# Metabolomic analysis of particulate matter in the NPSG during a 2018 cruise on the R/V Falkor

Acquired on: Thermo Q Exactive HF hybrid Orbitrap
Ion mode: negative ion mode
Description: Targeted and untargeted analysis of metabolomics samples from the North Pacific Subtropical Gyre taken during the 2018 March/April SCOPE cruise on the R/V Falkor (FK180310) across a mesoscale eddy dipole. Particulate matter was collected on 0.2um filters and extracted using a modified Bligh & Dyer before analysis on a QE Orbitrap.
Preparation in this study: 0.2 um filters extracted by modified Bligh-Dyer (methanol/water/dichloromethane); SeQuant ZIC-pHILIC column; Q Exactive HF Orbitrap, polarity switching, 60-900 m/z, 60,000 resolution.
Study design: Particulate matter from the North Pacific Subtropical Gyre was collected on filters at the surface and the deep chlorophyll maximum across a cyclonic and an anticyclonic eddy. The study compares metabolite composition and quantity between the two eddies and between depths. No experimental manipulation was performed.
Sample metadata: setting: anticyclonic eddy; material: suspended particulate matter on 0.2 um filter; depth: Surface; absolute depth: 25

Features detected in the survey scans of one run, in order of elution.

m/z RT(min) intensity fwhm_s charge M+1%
108.055 0.66 1.6e5 9 - -
60.016 0.66 1.6e5 11 - -
134.071 0.66 1.5e5 14 - -
301.129 0.68 1.4e5 14 - -
151.039 0.68 1.2e5 7 - -
61.027 0.70 3.2e5 54 - -
61.017 0.70 2.0e5 10 - -
158.008 0.71 1.2e5 6 - -
203.056 0.71 1.1e5 17 - -
199.133 0.73 1.7e5 33 - -
231.124 0.73 1.5e5 16 - -
83.049 0.73 1.4e5 59 - -
235.082 0.74 1.6e5 31 - -
285.135 0.74 1.6e5 41 - -
100.039 0.74 1.3e5 12 - -
261.098 0.74 1.3e5 14 - -
319.140 0.74 1.2e5 28 - -
169.086 0.76 1.8e5 37 - -
249.098 0.76 1.5e5 26 - -
130.040 0.77 5.8e5 5 - -
131.035 0.77 4.2e5 6 - -
144.056 0.77 1.8e5 10 - -
60.947 0.79 4.0e5 62 - -
301.166 0.79 1.9e5 24 - -
123.044 0.79 1.4e5 10 - -
247.082 0.79 1.2e5 10 - -
560.876 0.80 1.4e5 26 - -
143.034 0.80 8.6e4 6 - -
249.970 0.82 3.1e5 17 - -
325.184 0.82 1.5e5 13 - -
166.956 0.82 1.1e5 8 - -
215.129 0.82 1.0e5 8 - -
60.869 0.83 6.2e5 6 - -
61.005 0.85 1.6e5 7 - -
78.918 0.85 1.4e5 14 - -
389.182 0.86 1.5e5 26 - -
183.066 0.86 1.1e5 14 - -
227.376 0.88 2.5e5 18 - -
61.009 0.88 2.0e5 15 - -
118.926 0.88 8.5e4 5 - -
127.075 0.89 1.5e5 7 - -
156.942 0.89 1.2e5 6 - -
60.978 0.91 1.8e5 25 - -
100.039 0.92 1.5e5 36 - -
60.869 0.94 6.1e5 7 - -
123.044 0.94 1.0e5 12 - -
246.930 0.96 2.1e5 10 - -
71.013 0.96 1.5e5 10 - -
111.019 0.96 1.1e5 12 - -
167.071 0.96 1.0e5 12 - -
122.060 0.96 9.1e4 9 - -
227.371 0.97 2.2e5 10 - -
213.113 0.97 1.2e5 6 - -
343.176 0.97 9.1e4 7 - -
65.013 1.00 5.6e5 5 - -
148.051 1.00 5.1e5 7 - -
131.035 1.00 4.8e5 9 - -
105.045 1.00 4.7e5 8 - -
134.035 1.00 4.7e5 10 - -
99.044 1.00 4.2e5 359 - -
257.939 1.00 3.0e5 7 - -
147.066 1.00 3.0e5 9 - -
114.018 1.00 2.1e5 38 - -
200.173 1.00 1.8e5 40 - -
287.150 1.00 1.6e5 25 - -
193.071 1.00 9.3e4 9 - -
65.997 1.02 4.6e5 8 - -
74.024 1.02 1.4e5 8 - -
60.016 1.03 1.5e5 12 - -
136.051 1.05 4.5e5 8 - -
133.051 1.05 3.4e5 10 - -
82.040 1.06 6.7e5 4 - -
92.024 1.06 6.3e5 9 - -
120.056 1.06 5.3e5 6 - -
130.040 1.06 4.6e5 7 - -
171.067 1.06 4.6e5 4 - -
110.035 1.06 4.4e5 5 - -
121.051 1.06 4.1e5 8 - -
123.055 1.06 3.9e5 4 - -
81.045 1.06 3.8e5 9 - -
163.062 1.06 3.7e5 11 - -
124.051 1.06 3.5e5 8 - -
162.066 1.06 2.9e5 6 - -
95.024 1.06 2.3e5 16 - -
154.946 1.06 2.3e5 69 - -
150.055 1.06 1.6e5 17 - -
99.019 1.06 1.2e5 6 - -
183.102 1.06 9.5e4 6 - -
433.244 1.06 9.5e4 7 - -
60.869 1.08 6.6e5 5 - -
61.009 1.08 2.0e5 24 - -
246.930 1.08 1.9e5 74 - -
137.940 1.09 1.3e5 9 - -
203.056 1.09 1.2e5 7 - -
317.125 1.09 1.1e5 27 - -
325.185 1.09 1.1e5 14 - -
124.998 1.11 2.0e5 92 - -
285.135 1.12 1.6e5 5 - -
331.000 1.12 1.2e5 16 - -
114.935 1.14 5.7e5 4 - -
293.125 1.14 1.4e5 33 - -
260.122 1.14 1.4e5 43 - -
293.161 1.14 1.3e5 8 - -
119.034 1.15 1.4e5 45 - -
60.967 1.17 6.5e5 5 - -
82.029 1.17 6.0e5 4 - -
120.056 1.17 5.8e5 4 - -
105.045 1.17 4.8e5 9 - -
111.055 1.17 2.7e5 13 - -
393.213 1.17 1.5e5 9 - -
61.001 1.18 5.6e5 9 - -
60.869 1.20 5.7e5 6 - -
206.075 1.20 1.1e5 21 - -
115.003 1.21 1.4e5 94 - -
243.087 1.23 1.9e5 118 - -
228.932 1.23 1.4e5 14 - -
138.019 1.23 1.3e5 17 - -
243.160 1.23 1.2e5 12 - -
144.974 1.23 1.0e5 5 - -
213.149 1.24 5.2e5 396 - -
60.974 1.24 1.9e5 21 - -
247.082 1.24 1.4e5 17 - -
158.007 1.24 1.1e5 13 - -
61.036 1.28 2.9e5 79 - -
61.037 1.28 1.5e5 9 - -
319.140 1.28 1.5e5 14 - -
114.935 1.29 6.3e5 9 - -
60.869 1.29 6.3e5 14 - -
285.135 1.29 1.3e5 5 - -
145.086 1.29 9.2e4 5 - -
78.918 1.31 1.3e5 14 - -
389.219 1.31 8.8e4 10 - -
227.365 1.32 2.1e5 16 - -
61.009 1.32 1.6e5 28 - -
121.065 1.32 9.6e4 14 - -
215.165 1.34 1.7e5 44 - -
96.969 1.34 1.5e5 24 - -
359.171 1.34 1.4e5 16 - -
114.935 1.35 5.1e5 6 - -
185.118 1.35 1.4e5 40 - -
255.124 1.35 1.1e5 15 - -
60.967 1.38 6.6e5 6 - -
123.044 1.38 1.2e5 13 - -
139.075 1.40 8.8e4 13 - -
177.076 1.41 5.2e5 183 - -
333.156 1.41 5.2e5 125 - -
375.203 1.41 2.7e5 84 - -
60.016 1.41 1.5e5 22 - -
225.113 1.41 1.2e5 20 - -
449.239 1.43 1.1e5 8 - -
219.087 1.44 5.7e5 163 - -
92.024 1.44 5.3e5 12 - -
68.013 1.44 5.0e5 8 - -
134.035 1.44 4.6e5 5 - -
136.051 1.44 3.7e5 6 - -
61.017 1.44 2.7e5 7 - -
107.024 1.44 2.7e5 13 - -
147.066 1.44 2.2e5 10 - -
138.066 1.44 2.1e5 20 - -
231.124 1.44 1.4e5 32 - -
357.192 1.46 1.5e5 15 - -
331.000 1.46 1.2e5 11 - -
61.017 1.47 6.8e5 10 - -
261.098 1.47 1.5e5 27 - -
228.932 1.47 1.5e5 8 - -
89.023 1.47 1.5e5 37 - -
125.035 1.49 1.2e5 12 - -
169.050 1.49 9.3e4 13 - -
78.918 1.50 1.1e5 13 - -
60.869 1.52 6.9e5 5 - -
93.008 1.52 1.7e5 5 - -
227.362 1.53 2.1e5 18 - -
99.019 1.53 1.3e5 7 - -
150.055 1.55 1.3e5 8 - -
60.869 1.56 4.8e5 5 - -
144.964 1.56 2.6e5 7 - -
60.957 1.56 2.1e5 10 - -
236.096 1.56 2.0e5 5 - -
336.328 1.56 1.8e5 39 - -
215.165 1.56 1.6e5 32 - -
239.129 1.56 1.4e5 12 - -
166.050 1.56 1.1e5 25 - -
61.002 1.58 4.5e5 7 - -
293.176 1.58 3.2e5 13 - -
111.019 1.58 2.8e5 3 - -
98.024 1.58 2.8e5 16 - -
239.140 1.58 1.7e5 15 - -
359.268 1.60 9.7e4 10 - -
171.138 1.61 5.1e5 14 - -
227.129 1.61 2.5e5 41 - -
114.935 1.63 6.3e5 28 - -
393.213 1.63 1.6e5 28 - -
205.108 1.63 1.2e5 16 - -
283.156 1.63 1.1e5 7 - -
389.182 1.64 1.3e5 9 - -
355.240 1.64 1.2e5 7 - -
357.255 1.64 1.2e5 8 - -
209.094 1.66 6.5e5 5 - -
185.154 1.66 3.0e5 36 - -
373.250 1.66 2.0e5 18 - -
119.034 1.66 1.2e5 5 - -
172.138 1.67 3.4e5 5 - -
257.939 1.67 2.1e5 21 - -
325.184 1.67 1.6e5 11 - -
329.161 1.67 1.6e5 107 - -
261.098 1.67 1.2e5 8 - -
347.171 1.69 3.4e5 71 - -
358.262 1.69 2.2e5 8 - -
173.118 1.69 1.4e5 8 - -
374.256 1.70 2.0e5 25 - -
299.114 1.70 1.4e5 44 - -
124.051 1.70 1.1e5 7 - -
61.027 1.72 2.2e5 13 - -
61.009 1.72 1.8e5 10 - -
60.974 1.72 1.7e5 28 - -
185.118 1.72 1.6e5 21 - -
171.067 1.73 3.6e5 8 - -
131.035 1.73 2.9e5 6 - -
134.035 1.73 2.8e5 10 - -
133.051 1.73 2.6e5 9 - -
227.358 1.73 2.2e5 11 - -
60.869 1.75 5.3e5 11 - -
201.113 1.75 3.7e5 28 - -
60.957 1.75 2.9e5 49 - -
373.187 1.75 2.5e5 9 - -
215.128 1.75 1.2e5 11 - -
299.150 1.77 1.7e5 115 - -
82.029 1.78 6.5e5 6 - -
65.013 1.78 5.7e5 5 - -
68.013 1.78 5.2e5 6 - -
92.024 1.78 4.9e5 7 - -
136.051 1.78 3.5e5 9 - -
95.024 1.78 1.2e5 12 - -
100.039 1.78 1.2e5 7 - -
61.027 1.80 3.4e5 18 - -
60.979 1.81 1.8e5 26 - -
61.017 1.83 6.2e5 7 - -
157.015 1.83 2.1e5 8 - -
331.140 1.83 1.5e5 38 - -
377.279 1.83 1.2e5 9 - -
242.176 1.84 6.3e5 5 - -
257.103 1.84 2.8e5 29 - -
239.140 1.84 1.7e5 30 - -
365.182 1.84 1.4e5 15 - -
260.122 1.84 1.4e5 22 - -
293.161 1.84 1.2e5 10 - -
225.113 1.84 1.1e5 5 - -
125.899 1.84 9.1e4 8 - -
61.017 1.86 3.4e5 8 - -
165.019 1.86 2.5e5 7 - -
60.974 1.86 1.8e5 39 - -
61.009 1.86 1.8e5 30 - -
129.091 1.87 4.7e5 21 - -
231.123 1.87 1.5e5 33 - -
289.166 1.87 1.1e5 10 - -
171.102 1.90 5.0e5 29 - -
383.096 1.90 2.4e5 5 - -
185.027 1.90 1.8e5 8 - -
389.182 1.90 1.7e5 32 - -
207.012 1.92 2.3e5 6 - -
147.066 1.92 1.2e5 15 - -
183.102 1.92 1.2e5 26 - -
145.086 1.93 1.4e5 14 - -
153.091 1.93 1.2e5 15 - -
229.072 1.93 1.0e5 10 - -
114.935 1.95 5.7e5 7 - -
245.139 1.95 2.1e5 11 - -
277.166 1.95 1.7e5 16 - -
249.098 1.95 1.4e5 25 - -
393.274 1.95 1.4e5 10 - -
283.119 1.95 1.1e5 12 - -
243.124 1.96 5.0e5 132 - -
391.198 1.96 2.7e5 14 - -
227.354 1.96 2.0e5 9 - -
431.228 1.96 1.7e5 9 - -
287.150 1.96 1.4e5 13 - -
325.185 1.96 1.3e5 15 - -
389.218 1.96 1.3e5 7 - -
215.092 1.98 6.6e5 127 - -
229.108 1.98 2.5e5 42 - -
101.034 1.98 1.8e5 44 - -
285.135 1.98 1.5e5 91 - -
111.055 1.98 1.3e5 16 - -
91.029 1.99 5.2e5 4 - -
155.070 1.99 3.0e5 24 - -
275.150 1.99 2.8e5 28 - -
118.040 1.99 2.8e5 12 - -
278.133 1.99 2.0e5 35 - -
293.124 1.99 1.5e5 46 - -
162.066 1.99 1.4e5 9 - -
61.005 1.99 1.1e5 5 - -
131.035 2.01 2.9e5 6 - -
363.166 2.01 1.8e5 13 - -
349.187 2.01 1.6e5 35 - -
155.107 2.01 1.1e5 11 - -
185.081 2.02 5.6e5 26 - -
241.108 2.02 2.4e5 29 - -
227.092 2.02 2.1e5 34 - -
191.092 2.02 1.8e5 59 - -
189.113 2.02 1.6e5 14 - -
185.118 2.02 1.3e5 14 - -
291.145 2.04 5.7e5 9 - -
114.935 2.04 5.5e5 4 - -
273.135 2.04 5.3e5 124 - -
335.171 2.04 5.2e5 6 - -
219.124 2.04 4.7e5 5 - -
157.086 2.04 4.1e5 6 - -
214.144 2.04 2.9e5 4 - -
287.114 2.04 2.3e5 13 - -
199.006 2.04 2.1e5 5 - -
301.129 2.04 1.9e5 74 - -
319.140 2.04 1.8e5 25 - -
405.213 2.04 1.7e5 63 - -
301.166 2.04 1.6e5 32 - -
225.113 2.04 1.2e5 10 - -
183.066 2.04 1.1e5 8 - -
392.268 2.04 1.0e5 5 - -
217.108 2.05 4.8e5 13 - -
237.124 2.05 4.1e5 35 - -
187.097 2.05 3.8e5 47 - -
303.145 2.05 2.7e5 11 - -
199.097 2.05 2.4e5 14 - -
169.086 2.05 2.3e5 6 - -
173.118 2.05 2.2e5 5 - -
345.156 2.05 1.6e5 76 - -
180.033 2.05 1.5e5 4 - -
235.119 2.07 3.6e5 143 - -
275.114 2.07 3.6e5 113 - -
61.017 2.07 3.1e5 6 - -
136.076 2.07 2.3e5 124 - -
247.082 2.07 1.8e5 35 - -
260.122 2.07 1.1e5 5 - -
149.000 2.08 4.2e5 6 - -
97.065 2.08 3.4e5 32 - -
65.997 2.08 2.6e5 5 - -
273.098 2.08 2.6e5 51 - -
125.060 2.08 2.0e5 5 - -
114.018 2.08 1.7e5 23 - -
138.019 2.08 1.4e5 15 - -
71.013 2.08 1.4e5 10 - -
199.061 2.08 1.3e5 10 - -
60.869 2.10 6.8e5 28 - -
231.087 2.10 4.5e5 51 - -
157.050 2.10 3.6e5 19 - -
227.356 2.10 2.0e5 5 - -
151.039 2.10 1.8e5 12 - -
205.108 2.10 1.7e5 10 - -
172.976 2.10 1.2e5 22 - -
261.098 2.11 1.6e5 38 - -
78.918 2.11 1.5e5 39 - -
199.134 2.11 1.4e5 23 - -
114.935 2.13 4.5e5 6 - -
127.039 2.13 4.2e5 181 - -
233.103 2.13 3.5e5 99 - -
93.000 2.13 1.5e5 6 - -
60.016 2.13 1.5e5 13 - -
150.055 2.13 1.5e5 11 - -
163.076 2.13 1.2e5 18 - -
129.055 2.14 6.0e5 139 - -
137.939 2.14 1.5e5 57 - -
131.070 2.16 1.4e5 25 - -
134.981 2.16 1.3e5 7 - -
207.012 2.16 1.2e5 11 - -
92.024 2.17 4.2e5 17 - -
227.352 2.17 1.7e5 6 - -
311.169 2.17 1.6e5 74 - -
243.160 2.17 1.3e5 24 - -
293.160 2.17 1.0e5 15 - -
143.070 2.19 5.1e5 128 - -
82.029 2.19 3.3e5 15 - -
217.071 2.19 1.8e5 20 - -
110.035 2.19 1.7e5 25 - -
97.039 2.19 1.1e5 12 - -
114.935 2.20 4.7e5 5 - -
68.013 2.22 4.4e5 10 - -
65.997 2.22 2.8e5 10 - -
95.024 2.22 1.7e5 25 - -
138.066 2.22 1.6e5 10 - -
99.019 2.22 1.6e5 22 - -
96.056 2.22 1.5e5 10 - -
183.067 2.22 1.3e5 8 - -
107.049 2.22 9.8e4 9 - -
91.029 2.24 6.5e5 8 - -
166.050 2.24 1.4e5 20 - -
149.046 2.24 1.3e5 6 - -
287.114 2.25 1.3e5 5 - -
100.039 2.25 1.3e5 11 - -
169.050 2.25 9.4e4 14 - -
162.066 2.27 1.8e5 10 - -
198.078 2.27 1.6e5 10 - -
156.942 2.27 1.6e5 90 - -
148.961 2.27 1.4e5 22 - -
60.957 2.28 2.8e5 34 - -
61.027 2.28 2.6e5 39 - -
227.350 2.28 1.6e5 10 - -
325.185 2.28 9.4e4 8 - -
132.983 2.30 3.5e5 27 - -
118.040 2.31 5.0e5 8 - -
171.067 2.31 4.5e5 4 - -
121.051 2.31 4.5e5 24 - -
